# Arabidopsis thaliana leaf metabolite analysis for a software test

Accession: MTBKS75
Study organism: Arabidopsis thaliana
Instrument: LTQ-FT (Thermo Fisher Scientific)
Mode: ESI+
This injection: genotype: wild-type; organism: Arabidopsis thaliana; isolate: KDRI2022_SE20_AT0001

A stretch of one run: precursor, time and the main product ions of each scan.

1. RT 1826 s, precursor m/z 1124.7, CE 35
# Strong (> 25 %)
1106.7 / 1066.6 / 1065.6
# Weak (≤ 25 %)
1105.7 / 1038.6 / 995.6 / 994.6

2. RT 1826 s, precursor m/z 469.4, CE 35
# Strong (> 25 %)
451.2 / 433.3 / 388.3 / 371.2 / 361.5 / 356.8 / 356.0 / 323.1 / 307.1
# Weak (≤ 25 %)
441.4 / 423.2 / 397.1 / 383.2 / 359.0 / 345.3 / 344.4 / 341.3 / 322.3 / 299.1 / 289.4 / 265.2 / 245.2 / 241.2 / 233.2 / 231.2 / 215.1 / 213.5 / 149.4

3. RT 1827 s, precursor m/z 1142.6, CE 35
# Strong (> 25 %)
980.3 / 833.4
# Weak (≤ 25 %)
995.3 / 962.4 / 944.4 / 905.3 / 815.3

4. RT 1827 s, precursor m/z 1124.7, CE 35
# Strong (> 25 %)
1106.6 / 1066.6 / 1065.6
# Weak (≤ 25 %)
1105.6 / 1038.7 / 995.6 / 994.6

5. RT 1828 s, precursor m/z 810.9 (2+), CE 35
# Strong (> 25 %)
736.5 / 680.0
# Weak (≤ 25 %)
1221.5 / 1165.6 / 1164.4 / 1066.4 / 1065.4 / 994.4 / 801.8 / 793.1 / 788.1 / 737.3 / 728.0 / 722.6 / 666.0

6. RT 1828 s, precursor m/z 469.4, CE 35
# Strong (> 25 %)
451.2 / 433.2 / 388.7 / 371.3 / 356.5 / 323.3 / 315.2 / 307.3 / 283.2 / 235.5 / 215.4
# Weak (≤ 25 %)
434.2 / 422.9 / 421.1 / 415.3 / 408.3 / 403.3 / 383.3 / 363.5 / 349.5 / 348.7 / 344.2 / 305.2 / 289.3 / 233.3 / 231.3 / 227.1 / 171.2

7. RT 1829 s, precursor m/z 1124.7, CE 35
# Strong (> 25 %)
1066.6
# Weak (≤ 25 %)
1106.7 / 1065.8 / 995.6

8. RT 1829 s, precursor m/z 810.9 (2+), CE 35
# Strong (> 25 %)
1164.5 / 788.1 / 736.9 / 736.3 / 680.0
# Weak (≤ 25 %)
1222.5 / 1221.5 / 1165.6 / 1066.5 / 1065.5 / 994.5 / 801.6 / 793.3 / 727.6 / 722.6 / 680.9 / 666.0 / 456.2 / 308.1

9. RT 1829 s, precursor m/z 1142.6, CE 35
# Strong (> 25 %)
980.3 / 833.3
# Weak (≤ 25 %)
1083.6 / 995.4 / 962.5 / 944.4 / 905.4 / 815.4 / 797.4

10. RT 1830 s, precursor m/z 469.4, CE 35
# Strong (> 25 %)
452.2 / 451.2 / 438.6 / 425.0 / 388.0 / 364.2 / 356.2 / 345.0 / 323.0 / 307.4 / 215.3
# Weak (≤ 25 %)
460.4 / 457.4 / 433.5 / 415.8 / 415.1 / 398.3 / 389.0 / 382.2 / 381.4 / 372.9 / 371.3 / 358.7 / 355.3 / 324.0 / 313.3 / 279.3 / 253.4

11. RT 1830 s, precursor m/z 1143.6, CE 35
# Strong (> 25 %)
981.4 / 980.4 / 834.5 / 833.4
# Weak (≤ 25 %)
996.3 / 995.3 / 963.4 / 962.5 / 945.4 / 944.3 / 906.5 / 905.4 / 851.3 / 816.3 / 815.3 / 798.4

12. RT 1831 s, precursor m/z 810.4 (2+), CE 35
# Strong (> 25 %)
736.6 / 680.0
# Weak (≤ 25 %)
1222.6 / 1221.6 / 1165.6 / 1164.5 / 1066.5 / 1065.3 / 793.2 / 788.1 / 737.4 / 722.6 / 665.9

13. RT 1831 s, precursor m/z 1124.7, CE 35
# Strong (> 25 %)
1066.6 / 1065.6
# Weak (≤ 25 %)
1106.7 / 1105.6 / 1038.7 / 995.6 / 994.5

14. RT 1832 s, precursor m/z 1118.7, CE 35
# Strong (> 25 %)
989.5 / 811.5
# Weak (≤ 25 %)
1101.6 / 1100.5 / 990.5 / 971.2 / 956.2 / 845.4 / 809.0 / 802.5 / 776.2 / 757.5

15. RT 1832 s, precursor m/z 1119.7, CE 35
# Strong (> 25 %)
990.6 / 990.0 / 812.4
# Weak (≤ 25 %)
1101.2 / 1065.4 / 983.7 / 972.2 / 957.8 / 957.2 / 955.1 / 943.5 / 939.4 / 938.3 / 909.8 / 885.5 / 871.2 / 835.4 / 826.3 / 810.7 / 805.3 / 780.5 / 763.6 / 755.1 / 616.0 / 520.4 / 486.9 / 461.0 / 361.1

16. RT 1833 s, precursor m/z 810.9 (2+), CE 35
# Strong (> 25 %)
736.5 / 680.0
# Weak (≤ 25 %)
1221.6 / 1165.5 / 1164.4 / 1065.4 / 994.4 / 793.2 / 788.0 / 737.4 / 727.5 / 722.6 / 666.5 / 665.8

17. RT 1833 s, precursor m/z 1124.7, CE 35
# Strong (> 25 %)
1066.6 / 1065.6
# Weak (≤ 25 %)
1106.6 / 1105.8 / 995.6

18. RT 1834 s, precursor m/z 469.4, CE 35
# Strong (> 25 %)
451.3 / 425.3 / 409.3 / 407.5 / 388.2 / 361.3 / 356.2 / 323.3 / 313.8
# Weak (≤ 25 %)
456.8 / 452.5 / 441.2 / 437.5 / 426.3 / 423.1 / 420.9 / 420.3 / 408.4 / 397.5 / 382.6 / 379.2 / 371.3 / 367.9 / 353.4 / 341.4 / 307.3 / 265.3 / 242.1

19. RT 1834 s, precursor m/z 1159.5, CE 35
# Strong (> 25 %)
1044.3
# Weak (≤ 25 %)
997.3 / 996.3 / 987.5 / 986.9 / 882.2 / 735.4 / 518.2 / 500.3

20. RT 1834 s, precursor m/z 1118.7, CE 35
# Strong (> 25 %)
990.5 / 989.4 / 957.4 / 812.5
# Weak (≤ 25 %)
1101.2 / 1082.8 / 1081.6 / 1075.6 / 1065.6 / 1058.8 / 1033.5 / 1021.5 / 1013.6 / 1001.8 / 973.5 / 972.6 / 961.4 / 938.4 / 929.6 / 910.5 / 846.5 / 817.3 / 811.4 / 795.4 / 793.4 / 650.2 / 627.5 / 359.4

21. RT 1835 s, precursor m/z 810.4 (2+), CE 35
# Strong (> 25 %)
736.5 / 680.0
# Weak (≤ 25 %)
1221.5 / 1165.5 / 1164.5 / 1065.4 / 801.6 / 794.0 / 793.1 / 788.5 / 787.8 / 737.4 / 727.5 / 722.5 / 680.9 / 666.0

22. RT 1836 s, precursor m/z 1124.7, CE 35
# Strong (> 25 %)
1066.6
# Weak (≤ 25 %)
1106.7 / 1105.8 / 1065.6 / 995.6

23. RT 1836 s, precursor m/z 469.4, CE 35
# Strong (> 25 %)
460.4 / 451.2 / 411.1 / 408.3 / 407.4 / 388.3 / 371.4 / 323.2
# Weak (≤ 25 %)
458.1 / 454.2 / 453.6 / 452.1 / 446.5 / 442.0 / 438.2 / 423.9 / 423.0 / 415.7 / 413.0 / 390.2 / 368.5 / 356.0 / 349.4 / 344.5 / 339.9 / 338.8 / 333.2 / 309.2

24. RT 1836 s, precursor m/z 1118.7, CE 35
# Strong (> 25 %)
989.4 / 811.4
# Weak (≤ 25 %)
1100.6 / 1071.8 / 1037.4 / 1025.4 / 1020.2 / 1014.6 / 986.2 / 971.5 / 956.4 / 954.2 / 953.2 / 920.5 / 914.7 / 874.5 / 845.5 / 809.4 / 794.4 / 758.5 / 672.8 / 497.3 / 374.9

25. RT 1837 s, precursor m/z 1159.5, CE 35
# Strong (> 25 %)
1044.2
# Weak (≤ 25 %)
997.3 / 996.6 / 987.4 / 882.2 / 850.4 / 849.5 / 735.2 / 518.2

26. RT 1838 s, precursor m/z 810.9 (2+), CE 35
# Strong (> 25 %)
736.6 / 679.9
# Weak (≤ 25 %)
1221.5 / 1165.5 / 1164.5 / 1066.5 / 1065.5 / 793.4 / 788.0 / 737.4 / 722.6 / 680.5 / 666.0

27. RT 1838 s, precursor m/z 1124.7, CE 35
# Strong (> 25 %)
1066.6 / 1065.8
# Weak (≤ 25 %)
1106.6 / 1106.0 / 1096.6 / 995.6

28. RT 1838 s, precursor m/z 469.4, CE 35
# Strong (> 25 %)
452.2 / 451.2 / 408.3 / 371.3 / 323.3
# Weak (≤ 25 %)
460.4 / 459.5 / 458.0 / 446.6 / 445.1 / 441.2 / 425.3 / 423.0 / 414.7 / 409.3 / 407.4 / 402.4 / 389.4 / 388.3 / 372.4 / 356.2 / 349.2 / 347.0 / 327.1 / 268.2 / 247.0 / 245.1 / 231.4

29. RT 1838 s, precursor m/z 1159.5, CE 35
# Strong (> 25 %)
1044.2
# Weak (≤ 25 %)
997.3 / 996.5 / 987.1 / 882.2 / 849.2 / 735.5 / 679.9 / 518.0 / 500.2

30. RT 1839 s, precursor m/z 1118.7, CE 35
# Strong (> 25 %)
989.3 / 811.4
# Weak (≤ 25 %)
1100.6 / 1030.3 / 1025.5 / 1000.1 / 988.4 / 986.7 / 983.4 / 977.8 / 956.4 / 938.4 / 866.6 / 863.2 / 855.3 / 830.6 / 814.6 / 809.4 / 807.4 / 774.1 / 763.5 / 754.6 / 747.8 / 740.4 / 729.1 / 715.2 / 484.5 / 479.0
